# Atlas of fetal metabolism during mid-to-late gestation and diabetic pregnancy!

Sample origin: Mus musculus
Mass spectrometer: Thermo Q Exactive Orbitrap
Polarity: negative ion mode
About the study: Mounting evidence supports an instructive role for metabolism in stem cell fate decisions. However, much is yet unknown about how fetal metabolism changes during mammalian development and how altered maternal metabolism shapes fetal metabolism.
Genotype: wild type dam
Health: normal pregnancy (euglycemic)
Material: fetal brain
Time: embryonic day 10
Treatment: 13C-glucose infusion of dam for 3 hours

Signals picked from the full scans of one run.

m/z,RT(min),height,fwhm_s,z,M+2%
339.1991,22.90,4.6e4,23,1,-
414.8444,22.90,4.5e4,27,1,-
312.0106,22.90,4.3e4,34,-,-
221.1539,22.90,4.3e4,23,-,-
276.1964,22.90,3.1e4,23,-,-
95.0037,22.90,2.8e4,80,-,-
253.1441,22.90,2.1e4,23,-,-
235.1331,22.90,1.9e4,20,-,-
436.8259,22.90,1.8e4,30,-,-
291.1996,22.90,1.7e4,27,-,-
264.1601,22.90,1.7e4,30,-,-
277.1839,22.90,1.6e4,23,-,-
420.8535,22.90,1.2e4,95,-,-
299.2587,22.90,1.2e4,23,-,-
274.1810,22.90,1.1e4,17,-,-
494.8666,22.90,1.1e4,20,-,-
430.8185,22.90,9.9e3,20,-,-
271.2276,22.90,8.6e3,14,-,-
526.8469,22.90,8.5e3,14,-,-
154.9461,22.95,1.5e5,27,-,-
174.9536,22.95,7.2e4,27,-,-
490.8732,22.95,3.4e4,20,-,-
492.8709,22.95,2.8e4,17,-,-
207.0112,22.95,2.6e4,23,-,-
148.9512,22.95,2.2e4,20,-,-
488.8764,22.95,1.8e4,17,-,-
388.8913,22.95,1.6e4,48,-,-
226.1804,22.95,1.5e4,56,-,-
257.2390,22.95,1.3e4,17,-,-
510.8749,22.95,1.3e4,66,-,-
525.9723,22.95,1.3e4,34,-,-
207.1382,22.95,1.3e4,20,-,-
361.2594,22.95,1.2e4,20,-,-
436.8692,22.95,9.4e3,45,-,-
91.0297,22.95,9.0e3,119,-,-
288.2541,22.95,8.6e3,14,-,-
327.9845,22.95,8.5e3,34,-,-
585.9388,22.95,8.0e3,14,-,-
232.9240,23.01,1.4e5,27,-,-
173.9564,23.01,1.2e5,27,1,-
235.1809,23.01,9.4e4,23,1,-
189.1306,23.01,4.8e4,20,-,-
194.9391,23.01,3.8e4,62,-,-
310.9016,23.01,3.4e4,27,-,-
272.8828,23.01,3.0e4,30,-,-
485.1329,23.01,2.5e4,23,-,-
499.1487,23.01,2.3e4,27,-,-
233.9235,23.01,2.1e4,30,-,-
160.0755,23.01,1.9e4,17,-,-
278.1869,23.01,1.9e4,20,-,-
247.1811,23.01,1.9e4,20,-,-
156.9539,23.01,1.9e4,30,-,-
498.8273,23.01,1.7e4,23,-,-
382.2059,23.01,1.5e4,20,-,-
236.1650,23.01,1.4e4,20,-,-
210.9308,23.01,1.3e4,45,-,-
234.9209,23.01,1.3e4,30,-,-
248.1651,23.01,1.3e4,20,-,-
155.9457,23.01,1.2e4,37,-,-
471.1169,23.01,1.2e4,13,-,-
356.0002,23.01,1.1e4,20,-,-
174.9459,23.01,9.0e3,45,-,-
171.9992,23.01,8.6e3,63,-,-
172.9813,23.01,8.1e3,34,-,-
308.0569,23.01,8.1e3,201,-,-
235.9529,23.06,6.1e4,45,-,-
205.1589,23.06,4.6e4,20,-,-
208.9337,23.06,4.2e4,38,-,-
105.9346,23.06,2.6e4,55,-,-
133.0644,23.06,2.0e4,20,-,-
167.1178,23.06,1.9e4,34,-,-
233.1903,23.06,1.8e4,13,-,-
127.9468,23.06,1.5e4,70,-,-
176.8423,23.06,1.4e4,20,-,-
380.8615,23.06,1.3e4,104,-,-
292.8909,23.06,1.2e4,34,-,-
329.2875,23.06,1.2e4,13,-,-
219.2098,23.06,1.1e4,71,-,-
195.1018,23.06,1.1e4,17,-,-
209.0293,23.06,9.7e3,68,-,-
248.9727,23.12,4.3e4,20,-,-
191.0186,23.12,4.1e4,48,1,-
158.9105,23.12,2.8e4,24,-,-
484.8783,23.12,2.7e4,52,1,-
160.9103,23.12,2.4e4,28,-,-
123.9008,23.12,2.4e4,74,-,-
184.9513,23.12,2.3e4,89,-,-
163.1115,23.12,2.2e4,17,-,-
313.9305,23.12,1.3e4,45,-,-
219.1386,23.12,1.3e4,60,-,-
219.2606,23.12,1.2e4,34,-,-
436.8566,23.12,1.1e4,179,-,-
496.8365,23.12,1.0e4,59,-,-
107.9328,23.12,9.7e3,48,-,-
219.0879,23.12,9.6e3,75,-,-
458.8382,23.12,9.5e3,64,-,-
167.0813,23.12,9.5e3,31,-,-
219.1637,23.12,9.3e3,28,-,-
224.9297,23.12,9.1e3,64,-,-
133.0130,23.12,8.6e3,276,-,-
411.0889,23.17,7.7e4,63,1,-
186.5170,23.17,1.2e4,68,-,-
185.0558,23.17,9.7e3,396,-,-
151.0388,23.17,8.2e3,44,-,-
120.0441,23.23,3.2e4,28,-,-
396.8643,23.23,1.1e4,144,-,-
588.8521,23.23,1.1e4,60,-,-
432.8979,23.23,1.0e4,63,-,-
183.0294,23.34,1.1e5,39,-,-
343.0628,23.34,4.8e4,68,-,-
185.0266,23.34,3.5e4,58,-,-
166.1096,23.34,1.8e4,77,-,-
96.9761,23.41,8.7e4,51,-,-
357.8834,23.41,1.2e4,89,-,-
376.8901,23.41,9.3e3,158,-,-
96.9835,23.47,2.1e4,192,-,-
132.0289,23.47,1.0e4,331,-,-
182.8987,23.53,9.0e4,29,-,-
184.8949,23.53,2.8e4,35,-,-
94.9553,23.53,2.5e4,45,-,-
186.9325,23.53,2.3e4,133,-,-
136.9472,23.53,2.2e4,141,-,-
414.8748,23.53,1.7e4,71,-,-
211.1441,23.53,8.2e3,39,-,-
335.9014,23.59,2.8e4,97,-,-
398.0203,23.59,1.8e4,94,-,-
94.9703,23.59,1.4e4,46,-,-
359.8795,23.59,9.8e3,111,-,-
184.9423,23.59,8.2e3,83,-,-
336.8979,23.65,9.5e4,176,1,17
184.9669,23.65,5.9e4,29,-,-
114.9349,23.65,4.8e4,115,-,-
88.9866,23.65,8.5e3,57,-,-
182.9354,23.71,1.1e5,68,-,-
184.9322,23.71,3.7e4,88,-,-
94.9690,23.71,2.9e4,77,-,-
166.0292,23.71,2.1e4,91,-,-
184.9370,23.77,5.1e4,71,-,-
116.9331,23.77,2.1e4,140,-,-
462.8534,23.77,9.6e3,152,-,-
136.9410,23.77,8.3e3,58,-,-
196.0967,23.77,8.2e3,254,-,-
183.0270,23.83,7.9e4,40,-,-
94.9891,23.83,2.9e4,58,-,-
166.0758,23.83,2.1e4,107,-,-
94.9760,23.83,1.6e4,221,-,-
166.0459,23.83,1.3e4,91,-,-
441.8708,23.83,1.1e4,145,-,-
126.9037,23.83,1.1e4,126,-,-
184.9945,23.83,1.0e4,176,-,-
200.9109,23.83,9.6e3,130,-,-
184.9257,23.83,9.4e3,115,-,-
124.0060,23.83,8.8e3,82,-,-
77.9682,23.83,8.8e3,115,-,-
243.0867,23.83,8.6e3,79,-,-
167.0526,23.89,1.5e4,88,-,-
182.9956,23.95,3.1e4,147,-,-
471.0082,23.95,1.0e4,198,-,-
126.0547,23.95,8.8e3,98,-,-
183.0026,23.95,8.4e3,25,-,-
182.9879,24.01,9.5e4,58,-,-
184.9859,24.01,3.5e4,40,-,-
518.8483,24.01,1.4e4,144,-,-
306.0760,24.01,1.1e4,123,-,-
109.9406,24.01,9.9e3,141,-,-
279.9061,24.01,8.4e3,205,-,-
490.8728,24.01,7.8e3,80,-,-
185.0285,24.08,2.1e4,44,-,-
424.9119,24.08,1.2e4,127,-,-
135.0286,24.08,1.0e4,114,-,-
469.0114,24.08,9.8e3,145,-,-
299.2586,24.08,8.0e3,73,-,-
169.1220,24.08,7.8e3,21,-,-
182.9909,24.13,1.0e5,18,-,-
182.8992,24.13,7.1e4,25,-,-
184.9884,24.13,3.7e4,85,-,-
396.0249,24.13,3.3e4,162,-,-
374.0431,24.13,1.1e4,152,-,-
277.1836,24.13,1.1e4,138,-,-
95.0042,24.19,2.7e4,33,-,-
79.9556,24.19,2.5e4,139,-,-
182.9820,24.19,1.4e4,22,-,-
219.2597,24.19,8.3e3,51,-,-
94.9823,24.25,1.5e4,80,-,-
562.8556,24.25,1.0e4,176,-,-
141.9365,24.25,8.7e3,113,-,-
258.1130,24.25,8.5e3,33,-,-
172.1411,24.25,8.3e3,105,-,-
104.9987,24.32,2.3e4,212,-,-
182.9269,24.32,1.8e4,102,-,-
458.8818,24.32,1.1e4,177,-,-
540.8303,24.32,9.3e3,191,-,-
440.8714,24.44,2.8e4,156,-,-
569.9671,24.44,8.1e3,29,-,-
126.0547,24.44,8.1e3,144,-,-
182.9874,24.50,8.0e4,29,-,-
439.8748,24.50,1.5e4,127,-,-
257.2390,24.50,9.2e3,191,-,-
116.0785,24.50,7.7e3,47,-,-
184.9368,24.56,4.6e4,101,-,-
483.8817,24.56,9.5e3,155,-,-
502.8454,24.56,8.1e3,58,-,-
182.9546,24.62,8.7e4,231,-,-
184.9515,24.62,2.7e4,201,-,-
184.9264,24.62,1.0e4,143,-,-
197.0811,24.62,8.3e3,134,-,-
479.8670,24.62,8.1e3,36,-,-
169.0859,24.68,1.4e4,120,-,-
401.8900,24.68,1.1e4,102,-,-
187.1327,24.68,8.9e3,145,-,-
219.0885,24.68,8.8e3,33,-,-
83.0237,24.74,9.7e3,29,-,-
253.1440,24.74,8.5e3,209,-,-
72.0077,24.74,8.3e3,188,-,-
346.9345,24.74,8.1e3,170,-,-
380.9049,24.80,4.2e4,170,1,-
480.8638,24.80,1.4e4,177,-,-
207.0112,24.80,7.8e3,91,-,-
312.9924,24.80,7.8e3,123,-,-
211.1443,24.86,9.2e3,69,-,-
99.0067,24.86,8.3e3,79,-,-
182.9876,24.92,9.5e4,87,-,-
109.0030,24.92,1.1e4,55,-,-
182.8967,24.99,1.1e5,44,-,-
302.9275,24.99,3.0e4,184,-,-
94.9543,24.99,2.5e4,102,-,-
182.9790,24.99,2.2e4,76,-,-
160.0238,24.99,8.1e3,148,-,-
94.9916,25.04,4.4e4,97,-,-
163.0602,25.04,9.5e3,247,-,-
129.0370,25.04,8.8e3,109,-,-
376.0710,25.10,8.8e3,79,-,-
423.9152,25.10,8.2e3,101,-,-
183.0281,25.16,1.0e5,65,-,-
320.9379,25.16,8.9e3,130,-,-
167.0812,25.16,8.1e3,65,-,-
79.9556,25.22,2.1e4,22,-,-
379.9083,25.29,2.3e4,177,-,-
184.8957,25.29,1.8e4,47,-,-
182.9423,25.29,1.3e4,32,-,-
96.9913,25.29,9.9e3,251,-,-
172.0605,25.29,9.1e3,58,-,-
514.0147,25.29,8.7e3,112,-,-
182.8987,25.35,9.5e4,22,-,-
165.9978,25.35,2.0e4,29,-,-
214.0701,25.41,9.5e3,243,-,-
182.8957,25.46,6.3e4,14,-,-
263.9465,25.52,9.0e3,222,-,-
167.9961,25.52,7.8e3,43,-,-
184.9892,25.58,3.8e4,36,-,-
166.0778,25.58,2.6e4,32,-,-
169.1221,25.58,1.2e4,87,-,-
219.2103,25.58,8.1e3,54,-,-
254.9186,25.58,8.1e3,61,-,-
182.9377,25.70,1.0e5,22,-,-
94.9552,25.70,1.3e4,47,-,-
116.0785,25.70,7.9e3,32,-,-
237.1652,25.70,7.8e3,21,-,-
436.0376,25.76,9.3e3,183,-,-
95.9844,25.76,8.1e3,68,-,-
169.0856,25.82,1.1e4,29,-,-
312.1448,25.82,7.8e3,137,-,-
182.9360,25.88,1.2e5,79,-,-
184.9324,25.88,3.7e4,76,-,-
166.0297,25.88,2.6e4,79,-,-
94.9692,25.88,2.0e4,29,-,-
184.9369,25.94,2.8e4,110,-,-
279.2324,25.94,8.7e3,173,-,-
359.8796,25.94,7.9e3,79,-,-
240.1599,25.94,7.8e3,32,-,-
79.9556,26.00,2.5e4,50,-,-
221.1174,26.00,8.0e3,50,-,-
166.0470,26.06,1.4e4,29,-,-
129.0370,26.06,8.0e3,32,-,-
420.8541,26.06,7.7e3,54,-,-
169.0856,26.12,1.1e4,32,-,-
401.8900,26.12,7.9e3,79,-,-
182.8967,26.18,1.0e5,89,-,-
184.8928,26.18,3.5e4,50,-,-
141.0544,26.18,9.0e3,216,-,-
420.1687,26.18,8.9e3,71,-,-
219.0882,26.18,8.0e3,89,-,-
166.1118,26.24,1.5e4,36,-,-
211.1441,26.24,8.2e3,95,-,-
116.9271,26.36,3.0e4,18,-,-
166.0649,26.36,1.6e4,319,-,-
167.0526,26.42,2.0e4,151,-,-
309.1707,26.42,9.5e3,201,-,-
569.9668,26.42,8.8e3,100,-,-
182.9376,26.60,7.9e4,21,-,-
183.0293,26.66,1.1e5,17,-,-
185.0260,26.66,3.7e4,67,-,-
166.1089,26.66,2.5e4,39,-,-
321.8945,26.66,8.3e3,127,-,-
184.9681,26.71,5.3e4,46,-,-
184.9884,26.71,3.4e4,46,-,-
184.9285,26.71,1.1e4,18,-,-
169.0856,26.71,1.0e4,46,-,-
116.9272,26.77,5.8e4,10,-,-
194.9049,26.77,5.2e4,10,-,-
166.0775,26.83,2.6e4,21,-,-
184.9685,26.89,2.1e4,14,-,-
184.9948,26.89,1.0e4,74,-,-
94.9915,26.95,2.6e4,28,-,-
183.0276,27.01,8.6e4,28,-,-
184.9324,27.01,3.7e4,46,-,-
184.9515,27.01,2.6e4,81,-,-
166.0458,27.01,1.8e4,186,-,-
129.0373,27.01,8.5e3,42,-,-
171.0190,27.01,7.8e3,121,-,-
182.9881,27.07,9.8e4,28,-,-
182.9433,27.07,2.4e4,88,-,-
169.0856,27.07,1.1e4,25,-,-
182.8993,27.13,7.3e4,10,-,-
167.0524,27.13,2.0e4,35,-,-
183.0016,27.30,1.3e4,28,-,-
166.0309,27.35,2.9e4,14,-,-
106.0396,27.35,1.1e4,14,-,-
167.0524,27.41,1.4e4,17,-,-
94.9699,27.41,1.1e4,24,-,-
182.9905,27.53,1.0e5,45,-,-
184.9867,27.53,3.7e4,70,-,-
166.0758,27.53,2.7e4,53,-,-
219.2100,27.53,8.1e3,77,-,-
167.0525,27.59,1.7e4,21,-,-
169.0857,27.59,9.9e3,28,-,-
257.2390,27.59,8.4e3,52,-,-
182.9350,27.64,1.2e5,66,-,-
166.0289,27.64,3.0e4,21,-,-
94.9689,27.64,1.5e4,84,-,-
184.9940,27.64,9.5e3,21,-,-
166.0775,27.76,2.8e4,14,-,-
